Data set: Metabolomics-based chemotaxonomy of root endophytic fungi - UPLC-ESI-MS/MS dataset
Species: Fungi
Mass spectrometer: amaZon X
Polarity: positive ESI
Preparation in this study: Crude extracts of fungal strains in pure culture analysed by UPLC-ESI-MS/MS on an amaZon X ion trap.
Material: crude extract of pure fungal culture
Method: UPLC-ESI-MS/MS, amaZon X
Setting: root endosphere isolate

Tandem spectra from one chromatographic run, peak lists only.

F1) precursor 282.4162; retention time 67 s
247.2047 (100), 265.1880 (85), 263.2189 (17), 266.2610 (16), 123.0927 (14), 135.0997 (14), 191.1546 (12), 177.0855 (12), 149.1047 (10), 163.1615 (10), 109.1331 (9), 107.1172 (8), 137.1082 (7), 248.2372 (7), 139.0862 (7), 153.0938 (7), 111.1343 (6), 165.1366 (6), 181.1225 (6), 114.0250 (5), 121.0774 (5), 167.0207 (5), 248.9005 (5), 179.1439 (4), 128.1651 (4), 125.0979 (4), 100.1317 (3), 164.0221 (3)

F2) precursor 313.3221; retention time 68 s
227.0950 (100), 267.1426 (59), 228.0702 (53), 294.0320 (45), 296.2836 (36), 147.0001 (34), 199.1192 (32), 183.1157 (31), 165.1930 (30), 295.8344 (26), 253.2404 (25), 257.1927 (24), 211.0844 (24), 187.0573 (24), 295.0928 (23), 171.0182 (23), 243.0884 (23), 215.1386 (22), 203.0306 (21), 132.9912 (19), 157.0433 (19), 269.3362 (18), 221.1484 (18), 185.0300 (18), 289.1468 (17), 173.0529 (17), 277.2155 (17), 123.0569 (17)

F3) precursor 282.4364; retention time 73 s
247.1914 (100), 265.1989 (80), 248.2302 (24), 177.1974 (19), 266.1604 (19), 263.2289 (16), 191.0853 (14), 263.0237 (14), 245.1635 (14), 135.1437 (13), 163.1181 (10), 149.1313 (10), 165.1133 (9), 264.1577 (9), 125.0863 (9), 184.1375 (8), 121.1134 (7), 139.0821 (7), 226.2031 (7), 128.0326 (6), 212.2313 (5), 114.1337 (5), 111.1048 (5), 195.2101 (5), 167.0612 (5), 198.2259 (5), 209.1902 (5), 107.1128 (4)

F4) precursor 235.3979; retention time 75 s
191.1002 (100), 159.0813 (92), 203.0741 (91), 189.0689 (89), 175.0798 (75), 185.0469 (54), 176.0641 (49), 157.0236 (42), 147.0937 (39), 216.9838 (38), 131.0780 (36), 207.1656 (36), 193.0732 (22), 151.0608 (17), 179.0587 (14), 160.9913 (12), 137.0573 (12), 165.0587 (11), 189.2396 (10), 144.1329 (9), 142.0265 (9), 141.0953 (9), 152.0053 (9), 133.0245 (8), 149.0560 (8), 138.9834 (8), 201.9572 (7), 119.0817 (7)

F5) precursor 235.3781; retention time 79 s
159.0911 (100), 189.0656 (60), 157.1205 (51), 147.0906 (47), 175.0541 (45), 185.0332 (43), 191.0811 (43), 203.0670 (38), 207.0740 (35), 217.0786 (30), 131.1658 (28), 176.0929 (27), 139.0663 (21), 151.0352 (21), 161.0062 (18), 193.1023 (16), 179.0263 (15), 144.0192 (12), 132.1154 (8), 117.0777 (7), 119.0614 (7), 133.1697 (7), 202.1069 (6), 205.0534 (6), 199.1159 (6), 187.0324 (6), 105.0681 (5), 187.9559 (5)

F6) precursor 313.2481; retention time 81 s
267.1385 (100), 253.2062 (64), 227.0910 (51), 157.0640 (46), 257.1570 (43), 124.9808 (35), 185.0933 (35), 239.0846 (31), 277.0930 (31), 268.1516 (30), 225.1002 (27), 228.1986 (24), 305.7407 (22), 183.8030 (22), 214.9906 (21), 295.1150 (21), 297.8062 (21), 237.1623 (19), 255.9615 (19), 296.3452 (18), 122.9784 (16), 229.1236 (16), 166.0530 (15), 221.2801 (15), 151.1160 (14), 241.0527 (14), 117.0536 (14), 133.1760 (14)

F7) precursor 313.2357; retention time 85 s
295.1426 (100), 228.1551 (72), 237.1716 (65), 296.2679 (43), 239.0800 (42), 187.0672 (38), 293.2142 (38), 172.0980 (38), 267.1464 (38), 297.1928 (36), 123.1064 (35), 164.9598 (33), 137.9593 (29), 211.1390 (27), 134.0842 (26), 257.9930 (26), 213.1345 (25), 227.1420 (23), 257.2656 (21), 149.0898 (20), 103.0319 (20), 238.2617 (18), 275.1228 (17), 271.0531 (17), 115.0428 (17), 232.0217 (17), 280.0851 (16), 242.3037 (16)

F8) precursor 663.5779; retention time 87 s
607.3198 (100), 551.2755 (65), 608.3265 (40), 495.2125 (31), 496.2531 (30), 552.3366 (22), 497.2392 (11), 334.0864 (9), 335.0347 (9), 644.5749 (7), 585.8968 (7), 608.4603 (7), 316.0022 (6), 647.1168 (6), 566.5851 (5), 382.1990 (5), 642.9601 (5), 332.2333 (5), 653.1221 (5), 567.2261 (5), 553.2072 (5), 337.1780 (5), 549.1801 (5), 551.7570 (5), 641.6155 (4), 638.9012 (4), 604.7098 (4), 616.0572 (4)

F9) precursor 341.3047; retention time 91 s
285.3249 (100), 322.0973 (84), 324.0664 (73), 282.1453 (57), 265.0513 (56), 331.0434 (49), 199.1743 (41), 229.1581 (40), 321.2992 (39), 323.0925 (34), 265.2004 (33), 210.0847 (32), 151.0528 (32), 257.0833 (29), 157.0533 (29), 264.0531 (28), 211.9572 (27), 179.1158 (25), 243.1466 (23), 266.9420 (23), 109.1141 (23), 137.1472 (23), 288.7429 (23), 111.1469 (23), 150.1467 (23), 177.0842 (22), 314.2094 (21), 323.2409 (20)

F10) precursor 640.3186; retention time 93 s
603.6104 (100), 310.1176 (97), 196.0435 (81), 566.1345 (74), 308.0218 (72), 522.9292 (69), 623.0508 (64), 214.0858 (58), 567.4705 (55), 527.2690 (54), 611.9290 (48), 633.0842 (45), 610.1787 (45), 197.1052 (45), 335.1178 (44), 621.7526 (43), 321.9924 (42), 603.0662 (39), 595.9597 (37), 496.9288 (36), 595.1079 (36), 605.6467 (32), 607.7097 (32), 594.0217 (32), 640.3095 (32), 428.0530 (32), 334.0547 (31), 579.1887 (30)

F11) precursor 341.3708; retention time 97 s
282.2499 (100), 109.0316 (32), 278.9594 (30), 322.2371 (29), 199.0406 (25), 325.8342 (22), 324.3441 (22), 325.1711 (21), 281.8657 (20), 322.8975 (20), 149.1779 (19), 326.0835 (16), 295.1469 (16), 326.9893 (15), 327.7092 (15), 312.1810 (15), 306.2473 (15), 200.2091 (14), 152.8995 (13), 207.9282 (13), 163.0531 (12), 210.9592 (12), 235.1467 (11), 142.1155 (11), 251.0531 (10), 253.0219 (10), 309.2086 (10), 323.2748 (10)

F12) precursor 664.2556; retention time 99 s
607.2744 (100), 551.2681 (72), 552.3234 (36), 608.2449 (29), 495.2168 (19), 608.4668 (16), 553.2943 (16), 625.9453 (12), 609.2071 (9), 605.1818 (8), 660.8079 (7), 333.0611 (7), 334.0776 (7), 567.2717 (7), 607.5710 (6), 656.1155 (6), 618.7617 (6), 497.4009 (6), 382.0792 (6), 336.1276 (6), 620.3344 (6), 355.3969 (5), 553.7722 (5), 584.8352 (5), 635.3278 (5), 304.9282 (4), 647.1658 (4), 537.8032 (4)

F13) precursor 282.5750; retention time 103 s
247.1665 (100), 265.1654 (68), 133.0801 (25), 266.2301 (23), 177.0554 (20), 248.1160 (16), 149.1206 (13), 135.0938 (12), 111.1414 (11), 137.1359 (9), 163.1821 (9), 195.1438 (8), 191.2118 (8), 121.0791 (8), 123.0815 (7), 263.1285 (7), 264.2093 (7), 109.1189 (6), 239.1433 (6), 264.8182 (6), 181.1357 (5), 128.0731 (5), 107.1359 (5), 223.1006 (5), 151.1323 (5), 198.1543 (5), 245.0727 (5), 114.1210 (5)

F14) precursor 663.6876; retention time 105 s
551.2537 (100), 607.3101 (98), 608.2968 (52), 552.2599 (52), 495.2173 (50), 496.2170 (29), 334.2274 (20), 644.2108 (19), 551.6769 (15), 382.1065 (15), 609.8376 (14), 604.9908 (11), 616.9711 (10), 335.1263 (9), 630.0374 (9), 554.0126 (9), 553.2510 (8), 591.1157 (8), 617.9004 (8), 645.3664 (8), 645.7781 (8), 592.3528 (8), 623.6473 (8), 362.1786 (8), 609.4021 (7), 595.4285 (7), 526.0530 (7), 603.9042 (7)

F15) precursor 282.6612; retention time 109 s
247.1992 (100), 265.2116 (66), 177.0606 (25), 133.1091 (24), 248.2151 (20), 266.2574 (13), 191.1011 (12), 151.1578 (12), 195.1360 (10), 135.0930 (9), 149.0597 (8), 123.1269 (8), 263.2064 (6), 109.1044 (6), 111.0767 (6), 163.2104 (5), 184.0963 (5), 165.1483 (4), 156.0241 (4), 137.0871 (4), 125.0256 (4), 121.0242 (4), 153.0489 (4), 185.2396 (4), 113.1357 (4), 264.7288 (3), 179.1371 (3), 221.1208 (3)

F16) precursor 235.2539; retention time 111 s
159.1167 (100), 203.0232 (81), 191.1108 (71), 185.0431 (69), 189.1006 (66), 175.0432 (53), 157.1119 (43), 147.0463 (28), 193.0071 (25), 217.0279 (24), 176.1519 (23), 173.0316 (21), 179.0516 (16), 119.0951 (15), 207.1148 (14), 105.0711 (12), 141.0818 (10), 153.0304 (9), 131.0427 (8), 135.0224 (8), 164.9807 (8), 150.9960 (7), 139.0403 (7), 206.1157 (6), 187.0272 (6), 133.0216 (6), 167.0616 (6), 215.8657 (5)

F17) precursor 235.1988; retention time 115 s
159.1035 (100), 203.0584 (89), 191.1291 (87), 189.0918 (87), 175.0834 (75), 147.1162 (56), 157.0533 (42), 185.0383 (37), 193.0748 (33), 176.1158 (30), 207.0750 (23), 131.0459 (23), 202.0468 (23), 217.0026 (23), 201.0682 (18), 139.1189 (15), 105.0123 (15), 133.1034 (12), 142.1444 (12), 121.0915 (11), 151.1743 (11), 144.0108 (10), 160.9150 (9), 119.0476 (9), 171.0066 (7), 162.1186 (7), 221.9411 (6), 117.0555 (5)

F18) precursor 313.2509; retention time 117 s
297.0732 (100), 295.1966 (45), 227.0963 (39), 257.1566 (31), 267.0777 (27), 137.0768 (23), 251.0713 (22), 123.1437 (21), 296.1326 (20), 106.8973 (17), 254.1904 (17), 249.0536 (16), 151.1684 (14), 277.0208 (12), 159.0918 (12), 190.9972 (12), 212.1157 (11), 229.2138 (11), 228.1157 (11), 290.8328 (10), 229.0223 (9), 118.9698 (9), 213.1719 (9), 121.0530 (9), 268.1688 (9), 211.2400 (9), 239.1108 (8), 264.0527 (8)

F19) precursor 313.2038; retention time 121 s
297.0866 (100), 279.1632 (22), 295.2651 (18), 227.1955 (16), 228.1898 (15), 296.1686 (15), 267.2279 (15), 277.0703 (14), 269.1829 (14), 294.9835 (13), 237.2097 (11), 165.1797 (11), 264.8972 (11), 107.0159 (10), 257.0539 (10), 109.1324 (9), 239.1685 (9), 258.2407 (8), 211.2165 (8), 151.1910 (8), 181.0156 (7), 215.1919 (7), 202.9908 (6), 293.0220 (6), 212.0844 (6), 219.1552 (6), 217.8984 (5), 296.3369 (5)

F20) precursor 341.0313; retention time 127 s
322.1374 (100), 109.0742 (85), 207.0679 (73), 216.9904 (71), 264.9887 (71), 312.9283 (56), 136.9340 (54), 125.0557 (48), 285.3578 (47), 312.2852 (47), 142.9907 (43), 295.9594 (43), 241.0840 (40), 326.2722 (40), 236.1467 (35), 323.1781 (35), 325.0844 (32), 314.1290 (31), 185.2193 (30), 323.7094 (26), 316.8656 (26), 227.1784 (24), 259.7898 (24), 320.3039 (24), 110.0525 (23), 327.0279 (23), 223.0535 (23), 247.1153 (21)

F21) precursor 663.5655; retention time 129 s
607.2996 (100), 551.2499 (61), 552.2556 (42), 495.2649 (33), 608.3066 (20), 334.1029 (14), 628.6429 (11), 497.2059 (11), 632.0218 (8), 618.9608 (7), 383.1347 (6), 643.8056 (6), 594.5862 (6), 297.9594 (6), 520.0235 (6), 563.2719 (5), 604.1301 (5), 565.8343 (5), 607.5975 (5), 524.1161 (5), 639.8102 (5), 581.3345 (5), 337.0843 (5), 472.3029 (5), 580.1467 (5), 646.9982 (5), 645.9097 (5), 598.9171 (4)

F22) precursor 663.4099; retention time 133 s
607.3828 (100), 551.2297 (93), 495.2847 (53), 552.2094 (34), 608.2800 (31), 496.1704 (22), 332.1205 (12), 644.7421 (9), 334.1139 (9), 534.2721 (9), 609.4526 (9), 553.2093 (9), 645.8328 (8), 547.8969 (7), 607.8949 (7), 588.4000 (7), 648.5843 (6), 626.0269 (6), 644.2723 (6), 382.0380 (6), 598.8403 (6), 617.3350 (6), 614.8663 (6), 380.9591 (6), 599.7717 (5), 520.8030 (5), 605.7140 (5), 628.0656 (5)

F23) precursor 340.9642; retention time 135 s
312.2426 (100), 282.1842 (97), 322.0420 (65), 163.0696 (47), 298.9283 (38), 314.8054 (33), 223.1862 (30), 265.0649 (27), 137.1487 (26), 310.9994 (26), 283.1479 (21), 209.0217 (21), 295.1807 (21), 328.0842 (20), 246.9594 (20), 130.0528 (16), 248.8344 (16), 322.2072 (16), 323.0540 (15), 329.3999 (15), 206.0545 (14), 145.0139 (14), 323.2762 (14), 281.0181 (14), 265.2930 (14), 229.1159 (13), 320.9595 (13), 252.2406 (12)

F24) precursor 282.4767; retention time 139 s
247.1772 (100), 265.2557 (74), 149.1357 (23), 266.1559 (14), 151.0764 (12), 177.0783 (11), 109.1250 (10), 245.1711 (9), 133.0377 (9), 163.0914 (8), 263.1981 (8), 135.0588 (7), 191.1697 (7), 248.1846 (7), 107.0989 (7), 111.0577 (6), 121.1006 (6), 125.1454 (6), 264.1270 (5), 170.1343 (5), 213.2129 (5), 122.1179 (4), 181.2308 (4), 246.1420 (4), 155.0163 (4), 128.0626 (4), 165.0611 (4), 211.1093 (3)

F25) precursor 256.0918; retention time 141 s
213.0439 (100), 239.0607 (45), 237.1810 (41), 219.0832 (14), 163.1409 (11), 231.7710 (11), 236.1471 (10), 172.9065 (8), 222.0754 (8), 123.0945 (8), 240.1554 (8), 236.8331 (7), 149.0699 (7), 135.9906 (7), 238.1819 (6), 183.1468 (5), 134.9825 (5), 158.1664 (5), 198.9594 (5), 165.0529 (4), 227.8966 (4), 110.9282 (3), 194.0209 (3), 237.9278 (3), 214.0529 (3), 220.0208 (3), 225.9591 (3), 176.9976 (3)

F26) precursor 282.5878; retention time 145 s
247.1591 (100), 265.1761 (98), 121.1112 (22), 248.1626 (21), 149.1342 (21), 163.1278 (20), 135.0943 (14), 263.1948 (13), 264.2293 (12), 266.2266 (10), 151.1957 (9), 109.1062 (9), 245.1497 (8), 177.0616 (8), 165.1403 (8), 153.0247 (7), 125.1406 (7), 198.1921 (6), 253.9911 (5), 193.1461 (5), 167.1076 (5), 139.1235 (5), 157.0931 (4), 114.0837 (4), 133.0849 (4), 123.0522 (4), 213.1700 (4), 164.1344 (4)

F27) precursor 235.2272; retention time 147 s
191.0767 (100), 159.0753 (92), 175.1160 (89), 189.0371 (84), 203.0180 (66), 147.1057 (60), 157.1069 (60), 185.0606 (55), 207.0722 (43), 131.1147 (40), 217.0209 (38), 192.9612 (34), 133.0114 (33), 176.1255 (27), 144.1071 (22), 193.1404 (22), 179.0491 (18), 202.0516 (16), 205.0892 (15), 109.0961 (13), 174.0970 (13), 138.9286 (12), 161.0467 (11), 187.0698 (10), 192.1154 (9), 119.0695 (8), 165.0055 (8), 128.9842 (8)

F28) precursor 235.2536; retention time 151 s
159.0619 (100), 191.0534 (62), 203.0437 (61), 189.1124 (56), 175.0724 (52), 147.1683 (51), 185.0981 (49), 217.0478 (44), 207.1323 (33), 193.0513 (28), 178.9577 (25), 161.0768 (25), 157.0826 (25), 216.0430 (18), 151.1132 (14), 133.0733 (12), 176.1150 (12), 141.0136 (12), 119.1178 (10), 206.9226 (9), 164.9365 (8), 173.1470 (8), 130.9576 (8), 205.0215 (8), 135.0996 (8), 144.1253 (7), 137.0302 (6), 174.1469 (5)

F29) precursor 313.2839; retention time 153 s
267.1834 (100), 295.1245 (82), 177.0212 (74), 300.8359 (65), 257.2055 (52), 227.1209 (51), 151.0308 (50), 239.0569 (47), 293.2621 (42), 228.1769 (35), 224.9907 (32), 270.9464 (31), 268.2297 (30), 172.1158 (29), 226.2204 (27), 203.1335 (25), 215.1342 (24), 296.9976 (24), 253.1718 (24), 265.0222 (23), 229.1534 (22), 257.9864 (22), 136.9952 (21), 145.1269 (21), 181.0600 (21), 172.8423 (19), 251.1550 (19), 133.1466 (18)

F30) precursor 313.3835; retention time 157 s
267.1640 (100), 295.1337 (47), 227.1976 (45), 257.0430 (40), 246.1783 (37), 228.0568 (36), 253.0459 (28), 277.7436 (28), 188.0476 (25), 137.0676 (23), 187.2274 (22), 176.9609 (22), 215.1711 (22), 257.3030 (21), 268.0351 (19), 298.2770 (18), 107.1155 (18), 176.0847 (17), 123.0532 (17), 144.9675 (16), 289.9622 (16), 247.0535 (16), 206.0529 (14), 109.0551 (14), 177.1600 (14), 294.0585 (13), 298.0533 (12), 255.1780 (11)
